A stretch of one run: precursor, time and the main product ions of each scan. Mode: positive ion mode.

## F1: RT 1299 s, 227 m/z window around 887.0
71.086(25)|73.047(64)|78.961(15)|80.955(13)|81.077(32)|83.093(22)|85.108(19)|91.063(100)|95.090(42)|97.105(18)|109.101(31)|120.987(17)|121.101(13)|123.117(17)|128.954(95)|142.967(25)|149.045(21)|164.921(21)|167.056(71)|167.980(12)|184.074(21)|225.043(35)|237.080(53)|239.095(47)|249.158(26)|285.010(39)|299.062(66)|300.062(18)|344.977(16)|355.070(35)|359.029(15)|832.241(57)|833.242(46)|834.241(39)|835.240(21)|857.759(12)

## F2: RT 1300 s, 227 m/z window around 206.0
51.023(4)|53.039(5)|55.018(3)|55.055(20)|57.070(5)|59.049(8)|59.061(3)|62.982(26)|65.039(5)|67.054(5)|69.070(4)|77.041(3)|78.999(28)|79.059(6)|81.077(5)|83.057(3)|83.093(11)|91.060(6)|93.074(4)|95.054(10)|95.090(4)|98.988(15)|100.079(4)|100.116(100)|101.118(7)|105.046(4)|107.050(15)|107.087(3)|109.101(3)|111.021(6)|111.044(3)|142.967(4)|149.024(5)|149.060(5)|164.921(3)|181.086(5)

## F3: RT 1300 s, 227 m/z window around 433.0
55.055(100)|56.058(5)|57.070(14)|62.982(11)|67.054(8)|69.070(5)|71.086(5)|81.077(8)|82.073(11)|83.057(10)|83.093(29)|95.090(6)|98.100(5)|98.988(35)|100.079(11)|100.116(85)|101.118(6)|107.050(27)|110.060(5)|111.044(14)|142.967(5)|149.060(13)|167.070(9)|182.154(18)|209.165(4)|210.149(24)|213.178(5)|227.176(10)|228.160(5)|242.175(5)|337.212(5)|343.307(10)|369.238(5)|409.231(6)|419.352(7)|423.247(5)

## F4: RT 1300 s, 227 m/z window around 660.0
55.055(16)|57.070(14)|62.982(10)|67.054(6)|69.070(8)|71.086(6)|81.077(9)|83.093(18)|93.074(3)|95.090(9)|100.079(6)|100.116(100)|101.118(6)|107.050(13)|109.101(5)|110.060(4)|111.044(12)|112.076(3)|128.071(12)|128.954(13)|139.087(7)|140.071(5)|149.060(5)|164.921(4)|167.070(6)|182.154(48)|183.158(5)|209.165(20)|210.149(32)|211.153(4)|226.192(6)|236.149(4)|327.078(5)|419.352(5)|553.459(13)|554.463(5)

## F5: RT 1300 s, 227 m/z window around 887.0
71.086(22)|73.047(59)|78.961(14)|80.955(12)|81.077(31)|83.093(22)|85.108(18)|91.063(100)|95.090(42)|97.105(17)|109.101(28)|120.987(17)|121.101(12)|123.117(15)|128.954(84)|142.967(23)|149.045(17)|164.921(20)|167.056(66)|184.074(20)|225.043(33)|237.080(45)|239.095(47)|249.158(24)|285.010(37)|299.062(65)|300.062(17)|344.977(15)|355.070(34)|356.071(13)|359.029(14)|832.242(61)|833.242(50)|834.241(44)|835.241(22)|857.758(12)

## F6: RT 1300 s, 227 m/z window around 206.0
50.016(2)|51.023(4)|53.003(3)|53.039(5)|55.018(3)|55.055(20)|57.070(5)|59.049(7)|59.061(4)|62.982(25)|65.039(5)|67.054(5)|69.070(4)|77.041(3)|78.999(28)|79.059(7)|81.077(5)|83.093(9)|87.050(2)|91.060(7)|93.074(3)|95.054(11)|95.090(3)|98.988(15)|100.079(4)|100.116(100)|101.118(7)|105.046(3)|107.051(15)|111.021(6)|111.044(3)|142.967(3)|149.024(6)|149.060(5)|164.921(3)|181.086(5)

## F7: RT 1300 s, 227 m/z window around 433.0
55.055(100)|56.058(5)|57.070(14)|62.982(10)|67.054(6)|69.070(6)|71.086(5)|81.077(8)|82.073(12)|83.057(11)|83.093(31)|95.090(6)|98.100(5)|98.988(40)|100.079(11)|100.116(92)|101.118(5)|107.050(27)|110.060(5)|111.044(14)|128.954(5)|149.060(13)|167.070(9)|182.154(19)|209.165(5)|210.149(25)|213.178(5)|227.176(12)|228.160(5)|242.175(6)|337.212(5)|343.307(10)|369.239(5)|409.231(5)|419.352(7)|423.247(5)

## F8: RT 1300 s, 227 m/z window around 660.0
55.055(16)|57.070(14)|62.982(10)|67.054(6)|69.070(9)|71.086(5)|81.077(8)|83.093(20)|95.090(9)|100.079(7)|100.116(100)|101.118(7)|107.050(13)|109.101(4)|110.060(4)|111.044(13)|112.076(4)|127.087(4)|128.071(11)|128.954(14)|139.087(8)|140.071(6)|149.060(6)|164.921(4)|167.071(7)|182.154(51)|183.158(6)|209.165(22)|210.149(34)|211.152(4)|226.192(6)|236.150(4)|327.078(5)|419.352(6)|553.459(15)|554.463(5)

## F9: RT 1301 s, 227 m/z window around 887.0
71.086(23)|73.047(64)|78.961(15)|80.955(11)|81.077(32)|83.093(23)|85.108(18)|91.063(100)|95.090(43)|97.105(19)|109.101(29)|120.987(15)|121.101(13)|123.117(14)|128.954(83)|142.967(22)|149.045(18)|164.921(19)|167.056(68)|184.074(20)|225.043(31)|237.080(45)|239.095(44)|249.158(25)|285.010(40)|299.062(62)|300.062(15)|344.977(14)|355.070(35)|356.071(11)|359.029(15)|832.242(58)|833.242(48)|834.240(40)|835.241(22)|857.759(13)

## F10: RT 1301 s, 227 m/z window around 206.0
51.023(3)|53.039(5)|55.018(3)|55.055(20)|57.070(5)|59.049(8)|59.061(3)|62.982(26)|65.039(5)|67.054(5)|69.070(4)|77.041(3)|78.999(29)|79.059(6)|81.077(5)|83.093(9)|91.060(7)|93.074(3)|95.054(11)|95.090(4)|98.988(13)|100.079(4)|100.116(100)|101.118(6)|105.035(3)|105.046(3)|107.050(16)|107.087(3)|109.101(3)|111.021(5)|111.044(3)|142.967(4)|149.023(5)|149.060(5)|164.921(3)|181.086(5)

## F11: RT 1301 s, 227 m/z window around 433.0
55.055(100)|56.058(5)|57.070(13)|62.982(10)|67.054(7)|69.070(4)|71.086(4)|79.059(4)|81.077(7)|82.073(12)|83.057(9)|83.093(32)|95.090(5)|98.100(5)|98.988(34)|100.079(11)|100.116(85)|101.118(5)|107.050(26)|110.060(5)|111.044(15)|142.967(5)|149.060(13)|167.071(9)|182.154(19)|209.165(5)|210.149(21)|213.178(5)|227.176(10)|228.160(4)|242.175(5)|337.212(5)|343.307(9)|409.231(4)|419.352(7)|423.247(5)

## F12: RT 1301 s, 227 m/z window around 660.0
55.055(17)|57.070(14)|62.982(9)|67.054(6)|69.070(9)|70.065(4)|71.086(5)|81.077(8)|83.093(20)|95.090(9)|100.079(6)|100.116(100)|101.118(6)|107.050(12)|109.101(5)|110.060(4)|111.044(12)|112.076(4)|128.071(12)|128.954(13)|139.087(7)|140.071(7)|149.060(5)|164.921(4)|167.070(6)|182.154(49)|183.158(6)|209.165(20)|210.149(32)|211.153(4)|226.192(6)|236.150(4)|327.078(6)|419.352(5)|553.460(14)|554.463(5)

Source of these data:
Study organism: Air samples (PM2.5)
Instrument: Q Exactive HF-X
Preparation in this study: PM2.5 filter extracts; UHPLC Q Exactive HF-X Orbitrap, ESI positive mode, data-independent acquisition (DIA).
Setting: ambient air, Maldives
Material: PM2.5 air sample
Method: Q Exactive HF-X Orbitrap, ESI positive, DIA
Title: MCOH LC-Orbitrap HRMS ESI+ POC Dataset
Tags: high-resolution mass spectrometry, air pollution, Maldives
